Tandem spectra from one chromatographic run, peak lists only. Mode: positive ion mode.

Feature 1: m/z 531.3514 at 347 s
>50%: [531.3506]
5-20%: [253.1417,223.1302,207.0992,177.0884]
<5%: [431.1875,193.1189,166.0210,107.9480,104.9774]

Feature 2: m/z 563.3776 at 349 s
>50%: [253.1409,207.0988,177.0883]
20-50%: [223.1302]
5-20%: [333.7744,329.1919,283.1517,193.1196]
<5%: [309.7570]

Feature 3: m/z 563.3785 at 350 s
>50%: [253.1406,207.0988,177.0884]
20-50%: [283.1515,223.1305]
5-20%: [547.4953,333.7917,333.7505,329.1931,193.1192]
<5%: [299.1820,184.2123,128.0908,78.0143]

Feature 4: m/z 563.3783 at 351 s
>50%: [253.1402,223.1300,207.0990,177.0883]
5-20%: [369.2236,333.7962,333.7584,329.1923,283.1516,193.1204,131.1072]
<5%: [553.5825,329.8107,82.9210,52.0776]

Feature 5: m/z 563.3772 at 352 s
>50%: [253.1408,223.1307,207.0992,177.0884]
20-50%: [283.1515]
5-20%: [329.1942,299.1834,193.1199]
<5%: [179.1293,86.0076,83.0508,59.0503,57.8941]

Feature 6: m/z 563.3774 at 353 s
>50%: [253.1402,223.1304,207.0990,177.0886]
20-50%: [333.7810]
5-20%: [333.7466,329.1927,283.1504,193.1196]
<5%: [299.1810,271.0942,168.8625,164.0689,94.9523,82.9100]

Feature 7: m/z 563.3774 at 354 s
>50%: [253.1406,207.0990,177.0884]
20-50%: [283.1523,223.1298]
5-20%: [451.0794,329.1935,193.1198,139.8854]
<5%: [135.9290,69.0462]

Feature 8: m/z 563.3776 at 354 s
>50%: [253.1411,207.0992,177.0885]
20-50%: [283.1524,223.1306]
5-20%: [369.2235,329.1941,299.1837,193.1207,72.1064]

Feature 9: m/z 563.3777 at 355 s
>50%: [253.1407,207.0989,177.0885]
20-50%: [333.7786,223.1301]
5-20%: [547.6249,467.4909,329.1937,283.1519,82.9289]
<5%: [108.1073,54.0334]

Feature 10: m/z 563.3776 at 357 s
>50%: [253.1410,207.0989,177.0883]
20-50%: [283.1504,223.1305]
5-20%: [425.0013,369.2241,329.1931,299.1805,193.1191]
<5%: [253.1651,141.8368,138.8603]

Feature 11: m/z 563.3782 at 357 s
>50%: [253.1413,207.0990,177.0883]
20-50%: [283.1518,223.1300]
5-20%: [544.2148,498.5897,421.0694,369.2236,333.7675,329.1916,300.8195,253.2940]
<5%: [82.8663,67.9777]

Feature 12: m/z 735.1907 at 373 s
>50%: [361.0895]
20-50%: [215.0525]
5-20%: [397.0919,343.0806,169.0258,147.0443]
<5%: [710.1937,300.8891,193.8199,79.9608]

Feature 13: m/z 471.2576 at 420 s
>50%: [471.2574,309.2038]
5-20%: [235.1306]
<5%: [333.8880]

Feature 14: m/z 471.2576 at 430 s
>50%: [471.2568,309.2037]
5-20%: [333.8688,235.1306]

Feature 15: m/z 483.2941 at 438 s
>50%: [483.2935]
20-50%: [335.1805]
5-20%: [355.1722,311.2583]
<5%: [407.7230,380.2100,379.2075,314.3301,257.2021,155.0092]

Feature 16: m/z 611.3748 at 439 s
>50%: [611.3749]
20-50%: [493.2737,433.2552,347.1805]
5-20%: [579.3505,465.2816,333.8725,303.0501]
<5%: [399.6584,333.9201,333.8370,237.2962,60.9051]

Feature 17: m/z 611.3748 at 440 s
>50%: [611.3743]
20-50%: [493.2747,433.2530,347.1803]
5-20%: [303.0505]
<5%: [579.3493,548.1501,499.4323,465.2808,333.8791,333.8409,211.0498,85.0295,82.9266,53.9829]

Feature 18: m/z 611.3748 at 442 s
>50%: [611.3746]
20-50%: [493.2748,347.1805]
5-20%: [579.3474,433.2535,333.8526,303.0506]
<5%: [589.9648,574.8113,465.2826,356.0695,333.8890,214.0933,188.9718,187.1930,104.9174,85.0291,82.9257,58.9570]

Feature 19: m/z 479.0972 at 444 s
>50%: [479.0960]
5-20%: [402.0573,303.0499]
<5%: [470.5338,432.9541,414.9412,392.8788,277.2157,241.8042,218.1072,125.0966,124.8834,51.9708]

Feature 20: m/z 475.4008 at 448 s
>50%: [475.3993,171.0142]
20-50%: [410.9476,391.3048,239.1131]
5-20%: [433.9618,428.9610,353.8706,223.1182,212.8584,177.0897,175.1127,155.0189,153.0036,62.9351]
<5%: [57.0142]

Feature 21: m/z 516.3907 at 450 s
>50%: [516.3899]
20-50%: [184.0736,104.1075]
5-20%: [475.4009,171.0141,132.1021]
<5%: [391.3084,262.2531,239.1136,223.1196,221.1007,178.1075,153.0030,86.0970]

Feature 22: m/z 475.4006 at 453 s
>50%: [475.4000,171.0142]
20-50%: [410.9478,391.3063,239.1127]
5-20%: [445.1906,434.2968,428.9569,421.2055,333.8725,333.8392,223.1183,221.1029,191.1071,155.0189,153.0031,135.0804]
<5%: [82.9770,82.9247]

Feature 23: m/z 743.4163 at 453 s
>50%: [325.1799,135.0806,133.0650]
20-50%: [457.2387,173.0965]
5-20%: [493.2591,419.2234,327.1953,309.2064,235.1332,209.1178,191.1069,147.0807,105.0705]
<5%: [595.3801,593.3458,475.2498,285.1501,175.1117,151.0756,107.0494,101.0962,101.0602]

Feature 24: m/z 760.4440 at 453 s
>50%: [135.0806]
20-50%: [457.2382,325.1803,191.1069,184.0737,173.0961]
5-20%: [475.2485,419.2224,327.1957,309.2058,186.0775,185.0767,175.1117,133.0650,101.0601]
<5%: [307.7341,297.9612,235.1337,209.1175,161.0964,128.8840,119.0705,107.0499]

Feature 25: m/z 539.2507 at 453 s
>50%: [475.1980]
5-20%: [333.8997,333.8341,191.1063,89.0601,82.9150]
<5%: [99.0546,62.9084]

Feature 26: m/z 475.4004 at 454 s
>50%: [475.4020,171.0141]
20-50%: [391.3057,239.1125,155.0191]
5-20%: [428.9575,410.9466,223.1179,221.1021,191.1071,153.0035,135.0804]
<5%: [457.2530,421.4541,380.1364,251.1294,173.8943,115.0335,81.0704,61.9810]

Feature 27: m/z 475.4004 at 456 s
>50%: [475.4039,171.0141]
20-50%: [391.3058,239.1130]
5-20%: [410.9468,407.3004,395.9236,223.1175,221.1021,155.0189,153.0038,118.0501]
<5%: [344.9678,199.1827,135.0800]

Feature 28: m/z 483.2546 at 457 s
>50%: [483.2510,337.1595]
5-20%: [423.2324]

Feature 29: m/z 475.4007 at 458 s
>50%: [171.0141]
20-50%: [475.4046,239.1136]
5-20%: [428.9618,410.9481,407.2987,391.3068,223.1180,221.1021,155.0191,153.0032]
<5%: [463.4801,390.8847,314.7457,263.8785,227.1279,225.1232,194.0308,175.0867,141.1865]

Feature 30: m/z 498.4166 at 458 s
>50%: [171.0141]
20-50%: [475.4000,391.3060,239.1130]
5-20%: [223.1181,221.1026,155.0191,153.0034]
<5%: [194.0302]

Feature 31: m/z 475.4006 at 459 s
>50%: [171.0140]
20-50%: [475.4045,391.3064,239.1129,155.0193]
5-20%: [457.3860,410.9458,223.1171,221.1029,194.0296,153.0034]
<5%: [428.9572,407.2996,395.9252,313.2961,262.1263,227.1280]

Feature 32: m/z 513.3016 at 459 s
>50%: [465.2800,347.1803]
20-50%: [261.1069]
5-20%: [451.2646,409.2167,365.1899]
<5%: [335.1802,303.1549]

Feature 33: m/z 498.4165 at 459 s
>50%: [171.0141]
20-50%: [475.4001,239.1130]
5-20%: [391.3060,223.1181,221.1025,155.0191,153.0034]
<5%: [194.0303]

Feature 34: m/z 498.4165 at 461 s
>50%: [171.0141]
20-50%: [475.4002,391.3060,239.1131]
5-20%: [223.1182,221.1026,155.0192,153.0035]
<5%: [194.0303]

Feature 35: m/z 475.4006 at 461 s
>50%: [475.4019,171.0141]
20-50%: [391.3055,239.1118,155.0192,135.0807]
5-20%: [410.9490,325.1802,281.1347,223.1174,221.1028,194.0300,191.1067,153.0036,137.0089,118.0501]
<5%: [457.3888,407.3021,395.9251,363.1724,359.7207,246.1346,177.0874,159.1658]

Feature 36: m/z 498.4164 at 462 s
>50%: [171.0141]
20-50%: [475.4003,391.3059,239.1131]
5-20%: [223.1181,221.1024,155.0192,153.0035]
<5%: [194.0302]

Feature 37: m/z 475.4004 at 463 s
>50%: [195.0991,165.0885,135.0806]
20-50%: [475.4002,241.1410,191.1068,171.0141]
5-20%: [391.3061,325.1797,239.1104,223.1149,211.1306,209.1148,181.1196,177.0886,173.0962,155.0194,153.0036,131.1067]
<5%: [457.2378,410.9467,147.0804,59.0500]

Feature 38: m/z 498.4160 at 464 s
>50%: [171.0140]
20-50%: [475.4000,239.1130]
5-20%: [391.3058,223.1181,221.1023,155.0191,153.0034]
<5%: [194.0301,137.0085]

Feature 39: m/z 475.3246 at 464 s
>50%: [195.0990,165.0885]
20-50%: [241.1407,211.1303,191.1067,171.0140,135.0806]
5-20%: [391.3060,325.1797,239.1106,223.1162,181.1197]
<5%: [173.0962,153.0030,131.1068]

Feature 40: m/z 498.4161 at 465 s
>50%: [171.0141]
20-50%: [475.4001,391.3059,239.1131]
5-20%: [223.1182,221.1024,194.0301,155.0192,153.0035]

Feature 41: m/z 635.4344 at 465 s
>50%: [223.1303,177.0885]
20-50%: [253.1408,207.0991,193.1198,179.1041,163.0728]
5-20%: [269.1719,255.1565,239.1253,209.1146,131.1068]
<5%: [369.2254,325.1984,297.1686,251.1251,59.0500]

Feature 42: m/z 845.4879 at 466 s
>50%: [845.4870]
20-50%: [543.2772]
5-20%: [771.4125]
<5%: [670.3055,631.3292,619.3150,591.4539,587.3353,325.1971,274.0787,272.8126,102.0314,96.9111,89.8792,82.9261,77.0596]

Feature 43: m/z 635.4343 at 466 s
>50%: [223.1304,177.0885]
20-50%: [253.1409,207.0991,193.1199,179.1041,163.0728]
5-20%: [255.1567,239.1253,209.1146,131.1070]
<5%: [369.2250,339.2148,325.1980,293.1718,285.1671,251.1249,59.0500]

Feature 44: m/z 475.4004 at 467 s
>50%: [475.4012,171.0141]
20-50%: [391.3060,239.1127,155.0192,153.0035]
5-20%: [223.1181,221.1021]
<5%: [457.3906,194.0309,191.1069,177.0877,135.0809]

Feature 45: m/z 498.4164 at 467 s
>50%: [171.0140]
20-50%: [475.3999,239.1130]
5-20%: [391.3058,223.1181,221.1024,155.0191,153.0035]
<5%: [194.0302]

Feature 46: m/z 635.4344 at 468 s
>50%: [223.1303,177.0884]
20-50%: [253.1408,239.1252,207.0991,193.1197,179.1042]
5-20%: [285.1669,255.1562,209.1150,163.0728,131.1071]
<5%: [325.1984,269.1354,251.1249,59.0500]

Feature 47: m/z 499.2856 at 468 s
>50%: [476.4024,171.0141]
20-50%: [392.3082,240.1143,239.1130,172.0139]
5-20%: [499.2837,475.4002,458.3916,391.3063,224.1190,223.1180,221.1024,156.0190,155.0191,154.0031,153.0035]
<5%: [408.3045,222.1041,194.0303]

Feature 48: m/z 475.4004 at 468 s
>50%: [475.4010,171.0141]
20-50%: [391.3056,239.1130,155.0188]
5-20%: [334.2479,223.1179,221.1024,194.0306,153.0033]
<5%: [457.3926,410.9470,177.0880]

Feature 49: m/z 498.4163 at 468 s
>50%: [171.0140]
20-50%: [475.4000,239.1130]
5-20%: [391.3059,223.1181,221.1025,155.0191,153.0035]
<5%: [194.0300]

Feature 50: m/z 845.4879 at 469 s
>50%: [845.4863]
5-20%: [771.4124,543.2787]
<5%: [798.9099,747.2965,745.4092,686.9375,469.2047,386.3286,325.1996,119.0859,83.9829]

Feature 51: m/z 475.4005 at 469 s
>50%: [475.4000,177.0885,171.0141]
20-50%: [391.3048,253.1403,239.1127,207.0991,155.0190]
5-20%: [223.1163,221.1028,194.0305,153.0036]
<5%: [410.9480,407.2983,329.1945,283.1508,193.1196]

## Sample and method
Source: Hypericum perforatum
Mass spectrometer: Orbitrap Fusion
Study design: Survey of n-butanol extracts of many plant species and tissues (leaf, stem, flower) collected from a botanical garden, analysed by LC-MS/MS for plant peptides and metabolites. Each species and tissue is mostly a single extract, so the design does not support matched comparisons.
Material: leaf
Setting: botanical garden, adult live plants
Study: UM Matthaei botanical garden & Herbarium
